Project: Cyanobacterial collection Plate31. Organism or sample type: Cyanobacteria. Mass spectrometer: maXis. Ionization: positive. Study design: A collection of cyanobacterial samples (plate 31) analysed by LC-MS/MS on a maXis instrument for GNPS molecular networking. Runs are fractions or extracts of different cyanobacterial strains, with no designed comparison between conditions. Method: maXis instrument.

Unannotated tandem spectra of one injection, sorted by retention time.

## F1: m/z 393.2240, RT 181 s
	100.1085	11
	149.0143	14
	149.0300	10
	164.0880	9
	186.0364	11
	188.0540	32
	204.1252	9
	205.0789	9
	215.0560	10
	231.2083	10
	265.2446	9
	276.2705	11
	282.1534	10
	283.1568	14
	310.2185	11
	325.9381	10
	333.2126	10
	335.2233	9
	338.1557	9
	375.2185	27
	391.2056	26
	393.2247	100

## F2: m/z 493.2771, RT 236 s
	56.0870	8
	157.0497	7
	163.0674	7
	168.0841	10
	203.1823	7
	233.1455	9
	259.1293	12
	267.0889	19
	267.1800	9
	275.1074	8
	297.2366	7
	334.2365	7
	343.1810	7
	357.2042	13
	393.1880	24
	399.2230	8
	407.8922	7
	417.2366	8
	451.8488	7
	475.2646	7
	486.5159	8
	493.2735	100

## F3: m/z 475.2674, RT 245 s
	128.0610	11
	132.1082	10
	159.1091	9
	171.1139	11
	177.0854	9
	191.1362	9
	192.9151	9
	214.0997	9
	240.1108	10
	252.1087	11
	258.1103	9
	259.1300	10
	298.9442	10
	312.1845	9
	312.7051	9
	314.0228	11
	374.1718	19
	376.1854	11
	415.2200	9
	455.2054	10
	472.7382	12
	475.2644	100

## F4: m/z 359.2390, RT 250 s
	56.9279	5
	103.0553	4
	133.0732	4
	142.0663	4
	146.0747	5
	167.8443	5
	179.0988	4
	222.1328	5
	230.0871	5
	262.9512	4
	283.1206	5
	287.0624	6
	299.1514	4
	317.0777	4
	323.2133	4
	338.2182	5
	338.7418	4
	354.0015	4
	356.9170	7
	357.2050	20
	357.2708	4
	359.2390	100

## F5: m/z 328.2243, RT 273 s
	78.0089	9
	92.0570	9
	128.9522	8
	169.0272	13
	173.0957	10
	190.0180	8
	191.0180	11
	194.0308	8
	207.8528	9
	221.1133	10
	221.9665	9
	235.1896	7
	243.1178	7
	260.3084	8
	285.1569	10
	285.2860	8
	285.9067	7
	309.1712	11
	310.2780	8
	326.2076	16
	328.2239	100

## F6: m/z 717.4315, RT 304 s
	81.0204	6
	149.9606	7
	169.0296	6
	204.2386	6
	226.9426	6
	278.1655	6
	284.1456	6
	298.1529	6
	339.1932	100
	340.1939	23
	341.2071	12
	349.1978	6
	393.1588	6
	401.2205	10
	401.2288	9
	402.2265	9
	410.2221	6
	442.2956	6
	442.8944	6
	454.1651	6
	457.2964	6
	714.1864	6

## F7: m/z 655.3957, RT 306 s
	103.8567	4
	134.9992	4
	162.0620	8
	175.1124	5
	200.1185	4
	260.8640	5
	276.1280	4
	277.1760	5
	299.1367	4
	301.8727	4
	315.1840	4
	338.4080	4
	339.0344	5
	339.1921	100
	339.2668	4
	340.1951	27
	341.1993	11
	341.9760	4
	363.1853	4
	385.2357	4
	586.3757	4
	637.3069	4

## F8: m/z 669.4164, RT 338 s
	136.9467	7
	226.9554	6
	232.9733	6
	249.1853	6
	255.1934	7
	258.1204	7
	270.9707	5
	312.9100	6
	323.0813	6
	331.1877	7
	365.1803	6
	371.1660	7
	409.2365	6
	411.2601	6
	433.0704	7
	444.2372	6
	459.2194	6
	503.8772	5
	526.7455	5
	551.3215	7
	627.0903	6
	669.4177	100

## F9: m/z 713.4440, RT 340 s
	128.9479	3
	199.0983	3
	227.1263	6
	244.1279	3
	258.2099	4
	259.1158	3
	262.8260	4
	303.1508	3
	331.1732	3
	337.1165	5
	339.1907	8
	341.1567	3
	346.2077	3
	399.1892	3
	473.9603	3
	496.1735	3
	510.9065	3
	670.1429	3
	693.9212	4
	709.4861	5
	710.3411	4
	713.4467	100

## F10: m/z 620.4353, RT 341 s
	87.0626	17
	121.0649	16
	135.0875	17
	175.0944	14
	227.1353	16
	229.1042	18
	233.1964	23
	234.2966	14
	266.0462	16
	277.2197	22
	287.1436	16
	312.9839	17
	324.1732	17
	507.1168	15
	527.8834	18
	540.8427	14
	555.0287	17
	560.3868	16
	601.2075	14
	603.4133	18
	604.3925	21
	620.4367	100

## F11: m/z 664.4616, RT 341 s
	103.9199	14
	205.0479	15
	233.1904	13
	234.1900	13
	243.1218	17
	277.2097	25
	278.2195	24
	285.9072	14
	303.1334	16
	326.9599	16
	341.2265	17
	364.1807	17
	380.9479	14
	401.2352	24
	437.7756	14
	470.1248	14
	559.3791	14
	597.3439	16
	636.4296	14
	647.4343	31
	649.4328	19
	664.4649	100

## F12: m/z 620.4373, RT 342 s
	121.0647	9
	145.1044	9
	147.0813	11
	158.9685	10
	165.0930	17
	170.1001	9
	200.0877	10
	233.1882	20
	245.1235	11
	277.2145	14
	309.1887	19
	327.1105	13
	394.8619	9
	401.2490	10
	422.1839	10
	472.5306	11
	475.3990	9
	523.7659	9
	603.4050	32
	605.4110	14
	617.4378	9
	620.4347	100

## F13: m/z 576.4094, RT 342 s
	121.0669	23
	127.0383	19
	133.0891	19
	147.0895	21
	161.0177	20
	177.1463	25
	184.1086	19
	220.0758	18
	223.8891	18
	233.1869	19
	234.1975	25
	277.2201	32
	278.2153	18
	288.9231	18
	294.1085	19
	297.2467	18
	427.3975	19
	445.8611	19
	529.6260	20
	559.3861	79
	567.8735	19
	576.4115	100

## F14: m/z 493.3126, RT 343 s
	142.0608	3
	143.0904	2
	151.0718	2
	155.0623	5
	156.0735	3
	187.1129	3
	192.9897	3
	205.1216	2
	215.0779	3
	218.9640	3
	230.1079	2
	243.1178	4
	259.1216	3
	267.1571	2
	292.8606	3
	299.0715	3
	305.1216	3
	309.7628	3
	351.6907	3
	455.1331	3
	471.9337	2
	493.3144	100

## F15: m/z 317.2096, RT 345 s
	54.0285	6
	107.0862	6
	121.0647	7
	137.1142	6
	145.1030	6
	154.0883	7
	155.0905	6
	156.0884	6
	163.0750	6
	177.0961	8
	193.1334	7
	198.1387	7
	203.1502	6
	225.1327	6
	239.8889	6
	255.2089	6
	258.2319	6
	267.1572	7
	283.2108	6
	301.2162	6
	315.1877	15
	317.2072	100

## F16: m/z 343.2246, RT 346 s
	74.9474	8
	123.0303	6
	127.0651	8
	170.1053	8
	210.8158	7
	222.9222	10
	230.0264	8
	235.9532	6
	238.0244	7
	244.0309	8
	279.1259	9
	285.2372	8
	322.1225	6
	324.2155	6
	325.2102	11
	340.9868	9
	341.1998	8
	341.2478	7
	343.2242	100

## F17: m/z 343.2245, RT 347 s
	92.0131	4
	107.0677	4
	114.1351	4
	122.0653	3
	187.1483	3
	188.0342	3
	191.9626	3
	205.1216	3
	227.1348	3
	231.9169	4
	270.2073	3
	287.0486	3
	302.9353	4
	306.2212	3
	325.2113	10
	330.1881	4
	330.2242	3
	341.2019	4
	341.2637	3
	341.3435	4
	343.2256	100

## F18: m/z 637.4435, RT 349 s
	206.0803	6
	226.9517	6
	255.1673	7
	285.2170	6
	288.0474	9
	289.8438	7
	315.1805	5
	317.2076	100
	318.2126	23
	319.1309	6
	319.2197	7
	325.2213	14
	338.3640	6
	340.2022	5
	341.2072	10
	343.2251	82
	344.2244	27
	345.2352	6
	361.2400	14
	362.2371	6
	505.1543	6
	590.1022	6

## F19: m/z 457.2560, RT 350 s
	121.9860	10
	157.1193	8
	165.0938	9
	187.1425	11
	199.1538	9
	212.1063	8
	226.0948	8
	242.1223	9
	257.1356	8
	259.1323	12
	271.2253	8
	339.1900	8
	343.2290	23
	344.2274	9
	346.2177	8
	347.1997	10
	357.1658	21
	374.2021	8
	421.2759	9
	435.1463	9
	455.3831	8
	457.2524	100

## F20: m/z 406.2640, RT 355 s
	104.0455	23
	133.0041	25
	151.0497	22
	168.9935	22
	171.0644	22
	226.1819	21
	232.0896	23
	278.8898	20
	282.2033	20
	293.1278	31
	294.1459	23
	305.0763	23
	318.1058	31
	326.2110	27
	340.1750	31
	358.2224	23
	360.8867	23
	370.2475	22
	374.6569	21
	404.2639	24
	404.3263	28
	406.2595	100

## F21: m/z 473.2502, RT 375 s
	103.9583	7
	135.1173	10
	171.0828	9
	181.9251	9
	217.0511	10
	236.1441	28
	258.1328	8
	319.9225	8
	321.0805	10
	324.7141	10
	327.2401	7
	339.1651	9
	354.1848	7
	359.1047	8
	359.8707	8
	363.2122	12
	393.6923	9
	408.2620	9
	419.3100	8
	441.2547	8
	470.3614	7
	473.2486	100

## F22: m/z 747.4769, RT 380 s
	107.9613	7
	121.1020	6
	137.1338	7
	161.1390	7
	175.1468	7
	231.9958	7
	237.1257	6
	296.2663	6
	306.2039	7
	321.1305	7
	325.2114	100
	326.2157	25
	365.0846	6
	379.1974	7
	385.2357	33
	386.2411	33
	390.2397	6
	419.2449	7
	440.2186	7
	497.1352	7
	500.7851	9
	744.4188	8

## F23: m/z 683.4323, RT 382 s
	82.9650	9
	165.0659	7
	200.0989	8
	317.2120	7
	321.1731	7
	325.1552	8
	325.2305	10
	327.2220	8
	371.1634	9
	381.1957	8
	419.1224	10
	443.2319	7
	502.3805	9
	529.0306	8
	545.1133	7
	552.9805	8
	624.8680	7
	638.5036	7
	642.7047	6
	667.1110	7
	681.4877	6
	683.4351	100

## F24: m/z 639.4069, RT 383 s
	115.0514	8
	145.0685	10
	159.1217	9
	170.0068	8
	207.0074	7
	258.1584	7
	263.8140	8
	268.9854	8
	299.2026	7
	362.1473	7
	370.2174	7
	383.2350	7
	384.1940	9
	439.8305	7
	490.3295	7
	502.7558	8
	557.7275	8
	573.0886	8
	591.2784	7
	594.8748	7
	596.1473	7
	639.4072	100

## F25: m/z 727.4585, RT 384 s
	107.9675	6
	157.1123	7
	164.0779	5
	200.0962	7
	226.9485	6
	241.1112	7
	261.1151	5
	323.0915	5
	335.1031	5
	337.1027	6
	339.1923	7
	347.2078	7
	455.0357	6
	463.2578	7
	471.8691	6
	581.9173	6
	626.5760	5
	630.5178	6
	661.7344	5
	667.7380	7
	706.9830	6
	727.4572	100

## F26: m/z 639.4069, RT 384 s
	145.1021	6
	146.0554	6
	214.1201	6
	226.9570	6
	230.1201	5
	237.1533	5
	245.1329	5
	287.1364	6
	294.7336	7
	302.1843	5
	313.1982	5
	327.0710	5
	346.2480	6
	375.2000	5
	410.2833	5
	475.2039	7
	495.2289	5
	507.2325	5
	537.0352	6
	616.3703	6
	636.0572	7
	639.4070	100

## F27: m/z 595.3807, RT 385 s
	118.1308	7
	155.0657	9
	159.1292	8
	199.0980	10
	213.1049	8
	220.9240	8
	235.1286	9
	240.9196	10
	249.1062	8
	271.1570	9
	288.9333	9
	301.1549	9
	305.1773	10
	510.0692	8
	514.9307	7
	522.2685	10
	522.8554	8
	531.9600	12
	546.0804	8
	574.3467	11
	593.3609	8
	595.3835	100

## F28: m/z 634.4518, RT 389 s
	101.0746	32
	121.0625	32
	133.0914	32
	135.1173	33
	150.0997	30
	179.0267	31
	193.0921	30
	194.9411	45
	229.2001	48
	242.9440	37
	247.2038	30
	272.0950	33
	302.9665	30
	316.3159	31
	319.2393	30
	327.2256	35
	384.3146	33
	455.1756	31
	523.9662	33
	604.6711	39
	617.4240	61
	634.4497	100

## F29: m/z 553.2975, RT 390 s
	127.0362	6
	156.0762	8
	189.0183	8
	194.1170	8
	215.0913	6
	216.9195	8
	218.0789	8
	244.0905	7
	248.9307	7
	303.1438	10
	328.2458	7
	346.1743	7
	346.9265	7
	366.1316	7
	413.2603	7
	425.2139	6
	465.2389	9
	466.2447	6
	522.0100	7
	548.4744	8
	551.3558	100
	553.2955	61

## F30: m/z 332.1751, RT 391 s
	99.9097	3
	102.8796	4
	113.0556	3
	119.0868	5
	125.0231	4
	135.0042	3
	145.1382	3
	151.1161	6
	157.1447	3
	176.1230	4
	210.0771	4
	240.2346	3
	253.0961	4
	274.2105	3
	285.8365	3
	294.9698	3
	299.1202	4
	302.7883	3
	313.2127	4
	314.7326	5
	332.1758	100

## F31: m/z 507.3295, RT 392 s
	107.9676	5
	170.0592	5
	185.0932	5
	192.9818	5
	215.0913	6
	238.1200	5
	257.1141	5
	266.2118	7
	267.2356	6
	296.9556	6
	352.2327	6
	385.1859	6
	420.2648	5
	421.2198	9
	442.2132	8
	444.2034	6
	449.7914	6
	456.3236	6
	461.2729	6
	488.3180	5
	489.2987	5
	507.3294	100

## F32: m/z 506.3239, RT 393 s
	89.8930	4
	142.0662	3
	155.0658	3
	191.1502	3
	221.0809	3
	235.1379	3
	322.2193	3
	335.2526	3
	352.2212	4
	364.2106	3
	376.9878	3
	379.1588	3
	382.2256	3
	408.0531	3
	408.9783	3
	415.1839	4
	421.2024	4
	421.2315	9
	469.1969	4
	482.1448	3
	504.3055	3
	506.3253	100

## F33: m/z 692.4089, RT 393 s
	56.9039	6
	226.9521	6
	241.1638	6
	270.0276	6
	277.1745	6
	282.9163	6
	314.2206	7
	323.1972	75
	324.1964	19
	325.2158	14
	326.2297	6
	332.0716	6
	332.1748	100
	333.1810	19
	333.6911	6
	334.1715	36
	335.1770	18
	383.2202	59
	384.2249	13
	385.2349	32
	386.2475	9
	690.3916	6

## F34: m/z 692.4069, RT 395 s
	155.8871	10
	221.0868	13
	226.9487	10
	293.0890	10
	295.1574	10
	310.2010	9
	312.2058	10
	323.1987	54
	324.2059	19
	325.2106	16
	332.1748	100
	333.1792	17
	334.1621	22
	335.1788	10
	337.2342	12
	355.2006	11
	383.2184	67
	384.2242	18
	385.2336	22
	418.8864	10
	419.1960	11
	431.0054	10

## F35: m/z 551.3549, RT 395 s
	72.8806	8
	155.0683	7
	189.0784	8
	204.0885	7
	215.0796	10
	234.9977	7
	239.0453	8
	273.1831	7
	288.8998	7
	299.2785	8
	363.1329	7
	416.0362	7
	441.2970	8
	443.8175	8
	447.1907	8
	465.2523	7
	481.2758	8
	489.1934	8
	505.1732	7
	549.3442	8
	549.7847	8
	551.3521	100

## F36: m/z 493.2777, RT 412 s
	126.0331	6
	131.8956	6
	157.0465	21
	181.0920	6
	189.0481	6
	199.0502	6
	255.0869	8
	257.0850	6
	267.0821	6
	328.2563	6
	333.2304	6
	341.1148	8
	341.2086	25
	359.2163	8
	393.1812	8
	394.1869	7
	428.0645	6
	475.2566	15
	476.2600	9
	477.2539	7
	491.2984	62
	493.2770	100

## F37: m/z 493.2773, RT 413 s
	52.9122	7
	157.0480	10
	198.1778	7
	207.0702	7
	221.1911	11
	231.1507	7
	253.0757	8
	254.0750	7
	255.0816	8
	259.1292	7
	312.8143	10
	315.2240	7
	326.1105	8
	341.1332	11
	341.2052	39
	342.1966	7
	393.1872	9
	474.3190	7
	475.2699	14
	477.3841	7
	491.2989	51
	493.2737	100

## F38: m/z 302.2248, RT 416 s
	96.9711	5
	102.0916	6
	117.0709	5
	123.1163	5
	127.1121	5
	143.9987	5
	157.1068	5
	158.1088	4
	159.1415	4
	175.0333	5
	179.9437	6
	182.1927	12
	189.1628	5
	198.1496	4
	216.8778	4
	220.1654	7
	224.1390	4
	241.1386	4
	245.1886	4
	259.1117	5
	283.2070	5
	302.2228	100

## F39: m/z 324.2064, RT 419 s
	95.0892	7
	110.1028	4
	172.1230	6
	175.1468	6
	181.1822	5
	184.2086	4
	190.9382	5
	220.8146	7
	221.9576	5
	263.1451	8
	267.2580	5
	278.1261	6
	307.2426	6
	317.2157	6
	320.3320	5
	322.1155	5
	324.2070	100

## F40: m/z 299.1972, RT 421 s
	82.1115	12
	102.0889	21
	131.0651	9
	156.0314	11
	159.1093	12
	173.1326	10
	182.1920	9
	183.1330	11
	196.1354	9
	211.0474	9
	216.1551	8
	218.1729	9
	219.1205	8
	245.8036	14
	258.2834	8
	259.2058	8
	261.1122	10
	280.3347	10
	291.2829	9
	297.1271	10
	297.2308	33
	299.1982	100

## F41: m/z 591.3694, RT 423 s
	188.2283	5
	189.0692	6
	207.0801	5
	208.8183	6
	226.9582	6
	259.0996	6
	259.1514	6
	283.2681	5
	313.1493	5
	315.1105	5
	315.1642	100
	316.1683	23
	317.1650	5
	321.1695	5
	333.1389	5
	333.1701	14
	334.1896	5
	342.2050	5
	371.2063	5
	473.3103	6
	589.3109	6
	589.4774	6

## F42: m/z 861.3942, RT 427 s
	218.2668	3
	275.2098	4
	284.1865	3
	318.2198	3
	341.1196	3
	341.2096	15
	341.2586	3
	342.2063	5
	391.1057	3
	391.2274	3
	393.1912	3
	458.2853	3
	474.2718	3
	475.0566	3
	475.2649	32
	476.2683	11
	492.8540	3
	493.2755	100
	493.4768	3
	494.2794	23
	495.2811	7
	653.1158	3

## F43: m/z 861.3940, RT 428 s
	113.0914	6
	182.0700	5
	199.0547	8
	254.0813	6
	341.1143	5
	341.2071	25
	342.2112	6
	390.2208	5
	390.2955	5
	391.1039	6
	393.1856	9
	448.2555	4
	475.2663	24
	476.2064	5
	476.2689	11
	491.3521	5
	493.2765	100
	494.2799	29
	495.2791	12
	536.2881	5
	680.0442	4
	828.4882	5

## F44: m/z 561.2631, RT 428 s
	157.0439	10
	158.0539	7
	213.1281	7
	269.1432	7
	297.2261	12
	330.0470	8
	334.8370	9
	339.1738	8
	341.2072	38
	342.2080	11
	393.1909	13
	409.4933	8
	428.0889	7
	429.6881	8
	467.9471	7
	475.2643	32
	476.2655	21
	477.2145	8
	493.2770	100
	494.2774	38
	495.2866	11
	559.3826	7

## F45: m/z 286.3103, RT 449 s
	47.0187	10
	95.0796	7
	97.0988	9
	115.0578	10
	115.9712	8
	121.0977	9
	137.0352	8
	155.1006	9
	156.0837	7
	167.0358	8
	199.0814	9
	220.1731	7
	220.9450	9
	238.1169	7
	251.1746	7
	284.3395	10
	286.3102	100

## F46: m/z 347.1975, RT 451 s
	107.0925	7
	131.0810	6
	149.0630	8
	155.0807	6
	175.1478	6
	188.1518	7
	188.1873	7
	205.1646	6
	221.1113	7
	225.0672	7
	267.1639	10
	274.0061	10
	317.9619	6
	327.2366	8
	328.0834	6
	334.0585	8
	341.8810	7
	343.1812	7
	347.1939	100

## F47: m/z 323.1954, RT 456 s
	139.1449	4
	148.9563	4
	177.0117	4
	216.7526	4
	265.9457	5
	267.2521	4
	271.2133	5
	283.2985	6
	286.2238	4
	290.7806	4
	296.0443	7
	300.6956	4
	303.2484	5
	308.1998	4
	321.2576	5
	323.1957	100

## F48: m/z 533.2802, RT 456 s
	107.0823	4
	159.9692	5
	174.0059	5
	199.0984	5
	229.0711	9
	233.8035	5
	238.2246	5
	308.1194	5
	395.1398	5
	399.1774	5
	406.1584	5
	415.8053	6
	433.1605	9
	437.1348	5
	446.1606	4
	446.9807	5
	448.1740	5
	486.3500	5
	497.7488	6
	525.6362	4
	530.3558	5
	533.2778	100

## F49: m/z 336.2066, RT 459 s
	79.9403	2
	92.0647	2
	119.0888	2
	140.9793	3
	151.0181	2
	156.9774	2
	162.9783	2
	163.1486	2
	183.8602	2
	186.1395	2
	189.0097	2
	212.8405	2
	222.9995	2
	237.0438	2
	267.0627	2
	277.2040	2
	282.2235	2
	289.1734	2
	299.2057	2
	302.3363	2
	334.1345	2
	336.2051	100

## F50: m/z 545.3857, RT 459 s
	119.0823	10
	125.0296	12
	199.1203	11
	206.0547	11
	212.2080	9
	219.1643	9
	229.0645	9
	235.0919	10
	235.1316	30
	314.2168	9
	316.8612	10
	317.1782	100
	318.1791	15
	319.1813	9
	321.1624	9
	335.1841	42
	336.2097	16
	338.1958	14
	340.1803	10
	376.9759	10
	405.7443	14
	512.3505	12

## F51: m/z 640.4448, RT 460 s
	129.1172	6
	153.0450	5
	209.8230	5
	226.2240	6
	228.0597	4
	258.1168	5
	273.1862	6
	278.2158	6
	314.2194	11
	317.1448	5
	323.1237	5
	323.1973	33
	324.2001	10
	325.2106	7
	326.2185	6
	327.2286	54
	328.2373	13
	335.1853	6
	336.2063	100
	337.2080	21
	338.2012	49
	365.2329	8

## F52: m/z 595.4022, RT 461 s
	151.0082	5
	171.0697	5
	196.0180	5
	199.9019	4
	244.2207	5
	249.1219	5
	255.2883	5
	261.0896	5
	280.0012	5
	280.2664	16
	281.1154	5
	314.2261	16
	315.2216	5
	316.2144	5
	317.1780	100
	318.1823	35
	319.1797	6
	335.1884	52
	336.1882	11
	337.1901	8
	341.1413	6
	592.3431	5

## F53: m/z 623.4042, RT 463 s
	97.8571	6
	165.9825	5
	215.1259	8
	232.1886	8
	254.3001	5
	289.9048	7
	307.1272	6
	309.1987	9
	311.2570	5
	313.2332	6
	314.2242	100
	314.3882	6
	315.2252	11
	317.1924	5
	323.1927	29
	324.1961	8
	324.2262	6
	325.1873	5
	336.1956	5
	338.1920	10
	347.1941	19
	623.4064	11

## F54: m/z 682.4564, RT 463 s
	93.0699	5
	134.1081	4
	173.0144	5
	175.1547	5
	195.1106	5
	215.1727	6
	227.1857	5
	269.2249	5
	307.1964	8
	309.2180	42
	310.0255	5
	310.2157	23
	317.1765	8
	336.2005	4
	341.1448	5
	341.1742	5
	367.2274	7
	367.7701	4
	369.2383	100
	370.1403	7
	370.2457	19
	371.2423	6

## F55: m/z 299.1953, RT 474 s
	53.9554	4
	116.8516	4
	122.0588	6
	122.1104	5
	147.0771	5
	149.1289	8
	150.1369	4
	153.1165	5
	168.1448	6
	172.1414	5
	186.1506	4
	204.8511	4
	220.2110	12
	236.1584	6
	236.9665	5
	238.2243	16
	240.9105	5
	251.1136	6
	272.9759	4
	280.2446	5
	288.3384	5
	299.1956	100

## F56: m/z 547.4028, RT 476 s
	91.0553	5
	168.0815	6
	193.0234	6
	195.0606	6
	236.1398	6
	284.1628	6
	293.0752	5
	293.1761	100
	294.1085	5
	294.1797	15
	305.1494	6
	311.1878	98
	312.1911	30
	315.1772	6
	329.1974	19
	330.2001	8
	482.2799	5
	507.5641	6
	545.3134	5
	545.3767	12
	545.4620	5
	547.4021	20

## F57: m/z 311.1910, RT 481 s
	65.0285	48
	98.9570	49
	100.0768	53
	107.9696	53
	119.0151	57
	126.0913	56
	155.1030	45
	179.0242	52
	186.1614	53
	211.0993	48
	257.0309	53
	293.1691	100
	293.2084	43
	309.1301	81
	309.2013	50

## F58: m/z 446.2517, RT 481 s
	111.8864	3
	135.0644	3
	136.0631	2
	156.1012	3
	166.0842	9
	167.0717	3
	170.0097	3
	180.1029	4
	208.1747	3
	224.0897	12
	225.0963	6
	226.1017	3
	232.8792	3
	243.9352	3
	262.2940	3
	313.1812	3
	323.1996	3
	336.2031	4
	383.1537	3
	411.2925	3
	444.2834	3
	446.2509	100

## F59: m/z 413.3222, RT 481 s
	101.0049	4
	109.0644	4
	149.1312	4
	196.1244	4
	213.0705	4
	217.1248	4
	225.1092	4
	247.2757	3
	261.2185	4
	293.1849	6
	299.2000	5
	301.1375	4
	310.1420	4
	316.2295	4
	320.2757	4
	336.2079	12
	337.2011	6
	367.1911	4
	371.1567	4
	376.3243	4
	401.8620	4
	413.3260	100

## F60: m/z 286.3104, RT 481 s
	65.8917	7
	121.0956	5
	151.1515	11
	155.0685	5
	163.9380	7
	173.1353	6
	177.1388	6
	179.9390	5
	195.1723	5
	216.9900	5
	217.1161	7
	243.2336	6
	244.2399	6
	245.1864	5
	245.2362	7
	266.2908	8
	268.2942	6
	283.2851	5
	283.9152	5
	284.2842	5
	286.3093	100

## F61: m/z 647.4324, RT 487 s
	146.1421	7
	203.0917	8
	228.1410	7
	269.2010	8
	311.2011	6
	333.2257	9
	342.9380	6
	343.1938	100
	344.1553	6
	344.1942	58
	345.1804	6
	345.2034	9
	347.1747	10
	349.2072	11
	361.2021	15
	363.2012	8
	457.2975	9
	563.7507	7
	582.5709	7
	645.3983	7
	645.4438	9
	647.4322	10

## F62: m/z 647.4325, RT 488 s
	149.0315	5
	185.0905	6
	197.0983	5
	203.1259	4
	234.2966	4
	335.1364	4
	341.1751	7
	341.2045	4
	342.1132	4
	342.6545	4
	343.1939	100
	344.1960	23
	345.1991	6
	349.2165	5
	357.2709	4
	361.2054	20
	363.2226	4
	376.3085	5
	396.2640	4
	568.6526	4
	645.4233	4
	647.4302	9

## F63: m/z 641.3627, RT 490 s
	149.0607	5
	158.0242	5
	217.1101	5
	271.1705	4
	299.2270	5
	334.2320	5
	336.2073	11
	338.2094	8
	339.1195	5
	349.2120	5
	360.2829	5
	373.1992	5
	425.9389	5
	473.9212	5
	487.4609	7
	491.2560	5
	529.2259	5
	610.3480	5
	639.4357	7
	639.4973	5
	639.8383	5
	641.3666	100
